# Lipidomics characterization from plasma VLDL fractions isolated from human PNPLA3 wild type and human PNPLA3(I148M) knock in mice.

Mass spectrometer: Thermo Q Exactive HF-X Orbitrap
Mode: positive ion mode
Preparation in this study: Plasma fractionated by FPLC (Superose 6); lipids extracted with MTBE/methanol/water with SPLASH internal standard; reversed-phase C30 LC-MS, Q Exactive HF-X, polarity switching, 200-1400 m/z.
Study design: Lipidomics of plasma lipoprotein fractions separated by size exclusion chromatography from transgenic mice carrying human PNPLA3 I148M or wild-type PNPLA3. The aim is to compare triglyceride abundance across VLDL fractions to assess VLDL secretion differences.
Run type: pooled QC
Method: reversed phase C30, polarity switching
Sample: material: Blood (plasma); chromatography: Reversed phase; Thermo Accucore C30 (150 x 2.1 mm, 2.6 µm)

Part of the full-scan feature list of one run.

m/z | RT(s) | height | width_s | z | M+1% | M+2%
686.6549 | 1318 | 3.7e5 | 24 | - | - | -
562.5752 | 1318 | 3.7e5 | 8 | - | - | -
226.1742 | 1318 | 3.5e5 | 13 | - | - | -
680.6388 | 1318 | 3.1e5 | 8 | - | - | -
367.3247 | 1319 | 9.1e5 | 123 | - | - | -
601.6031 | 1319 | 8.2e5 | 31 | 1 | 44 | -
305.2468 | 1319 | 5.9e5 | 3 | - | - | -
981.8643 | 1319 | 5.8e5 | 15 | - | - | -
224.8378 | 1319 | 4.9e5 | 5 | - | - | -
261.2421 | 1319 | 4.8e5 | 5 | - | - | -
579.5528 | 1319 | 4.6e5 | 5 | - | - | -
506.5127 | 1319 | 4.5e5 | 18 | - | - | -
969.8861 | 1319 | 4.2e5 | 6 | - | - | -
561.5233 | 1319 | 4.2e5 | 6 | - | - | -
595.5230 | 1319 | 4.1e5 | 10 | - | - | -
290.2336 | 1319 | 4.1e5 | 43 | - | - | -
219.0861 | 1319 | 4.1e5 | 10 | - | - | -
567.4918 | 1319 | 4.0e5 | 10 | - | - | -
420.3316 | 1319 | 3.8e5 | 5 | - | - | -
554.5326 | 1319 | 3.8e5 | 17 | - | - | -
644.6531 | 1319 | 3.6e5 | 6 | - | - | -
573.5720 | 1319 | 3.5e5 | 10 | - | - | -
333.2996 | 1320 | 9.2e5 | 13 | - | - | -
288.2531 | 1320 | 8.3e5 | 47 | - | - | -
537.5254 | 1320 | 6.8e5 | 6 | - | - | -
439.3824 | 1320 | 6.8e5 | 104 | - | - | -
231.1590 | 1320 | 6.0e5 | 16 | - | - | -
209.1535 | 1320 | 5.4e5 | 22 | - | - | -
354.3364 | 1320 | 5.3e5 | 6 | - | - | -
607.5841 | 1320 | 4.3e5 | 11 | - | - | -
571.4611 | 1320 | 4.1e5 | 5 | - | - | -
239.0799 | 1320 | 4.0e5 | 21 | - | - | -
282.1173 | 1320 | 3.6e5 | 17 | - | - | -
556.4418 | 1320 | 3.4e5 | 10 | - | - | -
397.3828 | 1321 | 8.6e5 | 4 | - | - | -
637.6245 | 1321 | 8.3e5 | 21 | - | - | -
294.1546 | 1321 | 4.6e5 | 12 | - | - | -
759.2229 | 1321 | 4.0e5 | 16 | - | - | -
223.1916 | 1321 | 3.7e5 | 30 | - | - | -
211.1804 | 1321 | 3.6e5 | 19 | - | - | -
1000.9840 | 1321 | 3.3e5 | 10 | - | - | -
269.0645 | 1321 | 3.2e5 | 13 | - | - | -
526.5017 | 1321 | 3.2e5 | 10 | - | - | -
742.6502 | 1322 | 5.9e5 | 5 | - | - | -
1286.9331 | 1323 | 7.4e5 | 17 | 1 | 79 | 73
786.8257 | 1323 | 6.4e5 | 122 | - | - | -
748.5253 | 1323 | 4.2e5 | 18 | - | - | -
1128.1212 | 1323 | 2.8e5 | 6 | - | - | -
249.1706 | 1323 | 2.6e5 | 7 | - | - | -
886.8228 | 1324 | 8.8e5 | 5 | - | - | -
787.7834 | 1324 | 6.9e5 | 28 | - | - | -
381.1493 | 1324 | 5.4e5 | 196 | - | - | -
546.2854 | 1324 | 5.2e5 | 48 | - | - | -
371.2770 | 1324 | 5.2e5 | 16 | - | - | -
752.5209 | 1324 | 4.6e5 | 17 | - | - | -
659.6020 | 1324 | 3.4e5 | 10 | - | - | -
285.1671 | 1324 | 2.9e5 | 5 | - | - | -
616.6223 | 1324 | 2.8e5 | 7 | - | - | -
1027.9058 | 1324 | 4.6e5 | 5 | - | - | -
657.6657 | 1324 | 4.3e5 | 24 | - | - | -
757.6928 | 1324 | 3.8e5 | 18 | - | - | -
275.1230 | 1324 | 3.7e5 | 10 | - | - | -
726.6111 | 1324 | 3.7e5 | 13 | - | - | -
339.0514 | 1324 | 3.6e5 | 14 | - | - | -
603.5353 | 1324 | 3.6e5 | 4 | - | - | -
246.1012 | 1324 | 3.3e5 | 12 | - | - | -
910.9807 | 1324 | 3.2e5 | 17 | - | - | -
299.1099 | 1324 | 3.1e5 | 13 | - | - | -
857.8800 | 1325 | 7.1e5 | 171 | - | - | -
702.7312 | 1325 | 6.4e5 | 89 | - | - | -
771.6721 | 1325 | 3.9e5 | 14 | - | - | -
1085.0774 | 1325 | 3.8e5 | 14 | - | - | -
967.9843 | 1325 | 3.5e5 | 13 | - | - | -
680.5793 | 1325 | 2.4e5 | 5 | - | - | -
936.8439 | 1326 | 1.0e6 | 6 | 1 | 75 | 35
971.9485 | 1326 | 3.9e5 | 14 | - | - | -
229.1993 | 1326 | 3.5e5 | 18 | - | - | -
213.1097 | 1326 | 3.0e5 | 10 | - | - | -
255.1062 | 1327 | 6.9e5 | 16 | - | - | -
233.0786 | 1327 | 4.2e5 | 17 | - | - | -
392.3134 | 1327 | 3.6e5 | 18 | - | - | -
578.5203 | 1327 | 3.4e5 | 4 | - | - | -
226.0991 | 1327 | 3.2e5 | 6 | - | - | -
227.1002 | 1327 | 3.2e5 | 8 | - | - | -
785.6891 | 1328 | 6.8e5 | 16 | - | - | -
355.2818 | 1328 | 4.8e5 | 15 | - | - | -
935.8038 | 1328 | 4.7e5 | 7 | - | - | -
709.6139 | 1328 | 4.1e5 | 9 | - | - | -
995.0095 | 1328 | 3.7e5 | 9 | 1 | 95 | -
989.8670 | 1328 | 3.3e5 | 6 | - | - | -
875.7541 | 1329 | 5.7e5 | 18 | 1 | 68 | -
359.1673 | 1329 | 3.7e5 | 18 | - | - | -
1023.0414 | 1329 | 3.6e5 | 8 | - | - | -
243.1451 | 1329 | 3.3e5 | 12 | - | - | -
982.8753 | 1330 | 5.7e5 | 6 | - | - | -
579.5344 | 1330 | 5.3e5 | 8 | - | - | -
725.6881 | 1330 | 4.6e5 | 38 | - | - | -
766.7191 | 1330 | 3.9e5 | 9 | - | - | -
981.8620 | 1330 | 3.5e5 | 6 | - | - | -
857.7570 | 1330 | 6.6e5 | 5 | 1 | 48 | -
